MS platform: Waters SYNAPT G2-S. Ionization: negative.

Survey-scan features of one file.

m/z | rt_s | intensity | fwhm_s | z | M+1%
295.154 | 354 | 8.4e2 | 12 | - | -
387.127 | 354 | 8.1e2 | 4 | - | -
325.128 | 354 | 5.1e2 | 6 | - | -
342.112 | 354 | 4.6e2 | 7 | - | -
445.241 | 355 | 4.5e3 | 4 | 1 | 27
353.102 | 355 | 4.4e3 | 3 | - | -
284.150 | 355 | 3.4e3 | 4 | 1 | 12
413.180 | 355 | 1.7e3 | 8 | 1 | 19
427.158 | 355 | 1.7e3 | 6 | - | -
445.205 | 355 | 1.7e3 | 4 | - | -
318.137 | 355 | 1.6e3 | 7 | 1 | 15
508.219 | 355 | 1.3e3 | 5 | - | -
407.171 | 355 | 1.2e3 | 6 | - | -
268.155 | 355 | 1.0e3 | 5 | - | -
363.201 | 355 | 9.9e2 | 4 | - | -
392.169 | 355 | 8.7e2 | 5 | - | -
397.184 | 355 | 7.1e2 | 9 | - | -
179.072 | 355 | 7.0e2 | 5 | - | -
305.015 | 355 | 5.5e2 | 13 | - | -
357.154 | 355 | 5.3e2 | 13 | - | -
525.229 | 355 | 4.6e2 | 4 | - | -
185.119 | 355 | 4.5e2 | 6 | - | -
263.128 | 355 | 3.5e2 | 8 | - | -
371.113 | 355 | 3.4e2 | 13 | - | -
303.054 | 355 | 3.4e2 | 12 | - | -
477.175 | 355 | 3.2e2 | 20 | - | -
527.084 | 355 | 3.2e2 | 16 | - | -
320.149 | 356 | 4.2e3 | 3 | - | -
473.106 | 356 | 3.3e3 | 3 | - | -
387.164 | 356 | 2.7e3 | 4 | - | -
242.139 | 356 | 1.4e3 | 3 | - | -
281.103 | 356 | 1.0e3 | 5 | - | -
390.193 | 356 | 7.7e2 | 5 | - | -
355.137 | 356 | 6.9e2 | 8 | - | -
272.061 | 356 | 6.6e2 | 4 | - | -
297.135 | 356 | 5.3e2 | 13 | - | -
257.047 | 356 | 4.6e2 | 12 | - | -
406.188 | 356 | 4.5e2 | 8 | - | -
337.002 | 356 | 4.1e2 | 12 | - | -
243.159 | 356 | 3.9e2 | 4 | - | -
303.217 | 358 | 3.4e3 | 5 | - | -
453.174 | 358 | 2.5e3 | 3 | - | -
373.185 | 358 | 2.3e3 | 5 | - | -
321.090 | 358 | 1.2e3 | 8 | - | -
239.069 | 358 | 1.1e3 | 4 | - | -
345.154 | 358 | 1.0e3 | 4 | - | -
463.122 | 358 | 9.5e2 | 3 | - | -
285.065 | 358 | 8.5e2 | 8 | - | -
353.032 | 358 | 7.9e2 | 17 | - | -
677.301 | 358 | 7.6e2 | 10 | - | -
301.037 | 358 | 7.6e2 | 10 | - | -
164.071 | 358 | 7.3e2 | 17 | - | -
430.214 | 358 | 6.4e2 | 3 | - | -
395.042 | 358 | 5.8e2 | 11 | - | -
342.130 | 358 | 3.8e2 | 11 | - | -
291.144 | 359 | 3.1e3 | 3 | - | -
267.123 | 359 | 3.0e3 | 4 | - | -
285.079 | 359 | 2.9e3 | 11 | 1 | 25
321.061 | 359 | 2.3e3 | 4 | - | -
299.055 | 359 | 2.1e3 | 4 | 1 | 14
183.102 | 359 | 1.7e3 | 4 | - | -
359.134 | 359 | 1.5e3 | 5 | - | -
359.169 | 359 | 1.3e3 | 6 | - | -
527.045 | 359 | 1.3e3 | 25 | 1 | 29
275.004 | 359 | 1.2e3 | 23 | - | -
240.124 | 359 | 1.2e3 | 4 | - | -
797.149 | 359 | 1.1e3 | 11 | 1 | 41
378.158 | 359 | 1.0e3 | 16 | - | -
343.044 | 359 | 7.8e2 | 3 | - | -
193.035 | 359 | 7.5e2 | 8 | - | -
181.054 | 359 | 7.0e2 | 14 | - | -
379.084 | 359 | 6.8e2 | 5 | - | -
427.195 | 359 | 6.5e2 | 10 | - | -
361.134 | 359 | 5.9e2 | 5 | - | -
405.211 | 359 | 5.2e2 | 6 | - | -
409.147 | 359 | 5.1e2 | 11 | - | -
284.033 | 359 | 4.5e2 | 9 | - | -
412.204 | 359 | 4.5e2 | 9 | - | -
257.139 | 359 | 3.8e2 | 8 | - | -
155.108 | 360 | 3.5e3 | 4 | - | -
281.138 | 360 | 3.0e3 | 12 | 1 | 23
197.154 | 360 | 2.1e3 | 5 | - | -
332.116 | 360 | 2.1e3 | 6 | 1 | 25
285.170 | 360 | 1.6e3 | 4 | - | -
313.165 | 360 | 9.6e2 | 8 | - | -
137.097 | 360 | 9.0e2 | 3 | - | -
227.129 | 360 | 7.4e2 | 15 | - | -
403.161 | 360 | 5.5e2 | 7 | - | -
375.163 | 360 | 4.0e2 | 15 | - | -
361.185 | 360 | 3.6e2 | 7 | - | -
577.114 | 360 | 3.5e2 | 18 | - | -
388.178 | 361 | 3.3e3 | 4 | 1 | 40
358.131 | 361 | 3.1e3 | 6 | - | -
367.047 | 361 | 3.0e3 | 8 | 1 | 19
364.178 | 361 | 1.9e3 | 5 | 1 | 27
397.094 | 361 | 1.6e3 | 4 | - | -
416.192 | 361 | 1.6e3 | 4 | - | -
432.192 | 361 | 1.4e3 | 8 | - | -
250.111 | 361 | 1.2e3 | 9 | - | -
401.179 | 361 | 1.1e3 | 5 | - | -
288.127 | 361 | 1.0e3 | 14 | - | -
342.136 | 361 | 1.0e3 | 7 | 1 | 38
267.159 | 361 | 9.5e2 | 9 | - | -
461.108 | 361 | 9.2e2 | 3 | - | -
455.187 | 361 | 8.4e2 | 6 | - | -
363.016 | 361 | 7.7e2 | 6 | - | -
444.165 | 361 | 7.4e2 | 4 | - | -
421.157 | 361 | 6.2e2 | 8 | - | -
423.072 | 361 | 4.6e2 | 7 | - | -
493.131 | 361 | 3.4e2 | 7 | - | -
555.112 | 361 | 3.1e2 | 12 | - | -
198.113 | 362 | 2.7e3 | 9 | - | -
415.194 | 362 | 2.7e3 | 5 | - | -
445.242 | 362 | 2.4e3 | 5 | - | -
343.175 | 362 | 1.7e3 | 6 | - | -
200.129 | 362 | 1.6e3 | 5 | - | -
432.221 | 362 | 1.6e3 | 7 | - | -
284.150 | 362 | 1.5e3 | 6 | - | -
263.005 | 362 | 1.3e3 | 9 | - | -
269.139 | 362 | 1.2e3 | 7 | - | -
392.990 | 362 | 1.2e3 | 6 | - | -
230.140 | 362 | 1.2e3 | 5 | - | -
165.019 | 362 | 9.9e2 | 6 | - | -
199.996 | 362 | 8.8e2 | 24 | - | -
391.150 | 362 | 6.4e2 | 5 | - | -
341.123 | 362 | 5.8e2 | 28 | - | -
283.117 | 362 | 4.4e2 | 6 | - | -
319.047 | 362 | 3.3e2 | 5 | - | -
431.226 | 363 | 3.3e3 | 4 | - | -
346.131 | 363 | 2.5e3 | 6 | - | -
409.184 | 363 | 2.5e3 | 6 | - | -
411.200 | 363 | 2.4e3 | 6 | - | -
273.170 | 363 | 2.2e3 | 5 | - | -
495.220 | 363 | 2.0e3 | 6 | - | -
381.027 | 363 | 8.5e2 | 20 | - | -
440.990 | 363 | 7.5e2 | 7 | - | -
346.167 | 363 | 5.3e2 | 6 | - | -
475.085 | 364 | 4.1e3 | 5 | - | -
385.184 | 364 | 1.8e3 | 4 | - | -
375.200 | 364 | 1.5e3 | 5 | - | -
295.129 | 364 | 7.3e2 | 9 | - | -
434.966 | 364 | 5.3e2 | 6 | - | -
475.121 | 365 | 4.2e3 | 3 | - | -
387.163 | 365 | 3.6e3 | 5 | - | -
507.147 | 365 | 2.2e3 | 4 | - | -
256.155 | 365 | 2.0e3 | 4 | - | -
457.202 | 365 | 9.7e2 | 5 | - | -
698.301 | 366 | 1.4e3 | 9 | - | -
438.906 | 366 | 7.5e2 | 6 | - | -
213.113 | 367 | 2.3e3 | 3 | - | -
459.210 | 367 | 6.9e2 | 10 | - | -
439.068 | 367 | 4.2e2 | 4 | - | -
438.965 | 368 | 9.0e2 | 6 | - | -
439.054 | 368 | 5.6e2 | 6 | - | -
441.210 | 368 | 4.8e2 | 19 | - | -
459.183 | 368 | 4.5e2 | 12 | - | -
438.996 | 370 | 6.8e2 | 5 | - | -
273.170 | 372 | 2.8e3 | 3 | - | -
379.011 | 372 | 7.6e2 | 25 | - | -
269.174 | 372 | 5.1e2 | 10 | - | -
381.157 | 373 | 3.4e3 | 5 | - | -
431.225 | 373 | 3.2e3 | 7 | - | -
169.123 | 373 | 2.1e3 | 4 | - | -
213.113 | 373 | 1.7e3 | 5 | - | -
489.100 | 373 | 1.6e3 | 9 | - | -
675.298 | 373 | 1.6e3 | 7 | - | -
393.063 | 373 | 1.4e3 | 9 | 1 | 23
698.803 | 373 | 1.0e3 | 11 | - | -
388.175 | 373 | 7.0e2 | 5 | - | -
359.169 | 373 | 6.0e2 | 7 | - | -
344.150 | 373 | 5.7e2 | 12 | - | -
690.299 | 373 | 5.6e2 | 5 | - | -
364.995 | 374 | 3.2e3 | 9 | 1 | 21
201.113 | 374 | 2.6e3 | 4 | - | -
241.086 | 374 | 2.5e3 | 10 | 1 | 19
389.028 | 374 | 5.2e2 | 6 | - | -
135.045 | 374 | 4.9e2 | 12 | - | -
489.064 | 375 | 2.2e3 | 5 | - | -
263.004 | 375 | 1.9e3 | 9 | - | -
343.024 | 375 | 1.3e3 | 8 | - | -
347.170 | 375 | 1.3e3 | 5 | - | -
245.048 | 375 | 1.2e3 | 7 | - | -
440.990 | 375 | 1.1e3 | 8 | - | -
284.150 | 375 | 8.3e2 | 9 | - | -
319.048 | 375 | 8.2e2 | 9 | - | -
665.070 | 375 | 7.5e2 | 7 | - | -
378.156 | 375 | 6.8e2 | 8 | - | -
121.029 | 375 | 4.4e2 | 26 | - | -
475.120 | 376 | 2.3e3 | 5 | - | -
411.199 | 376 | 2.0e3 | 6 | - | -
301.200 | 376 | 1.8e3 | 3 | - | -
392.132 | 376 | 1.7e3 | 5 | - | -
255.159 | 376 | 1.7e3 | 5 | - | -
426.160 | 376 | 5.2e2 | 15 | - | -
321.679 | 376 | 4.3e2 | 5 | - | -
371.130 | 377 | 2.5e3 | 4 | - | -
495.220 | 377 | 2.1e3 | 8 | 1 | 27
445.242 | 377 | 1.9e3 | 4 | - | -
461.236 | 377 | 7.2e2 | 6 | - | -
285.169 | 377 | 3.7e2 | 7 | - | -
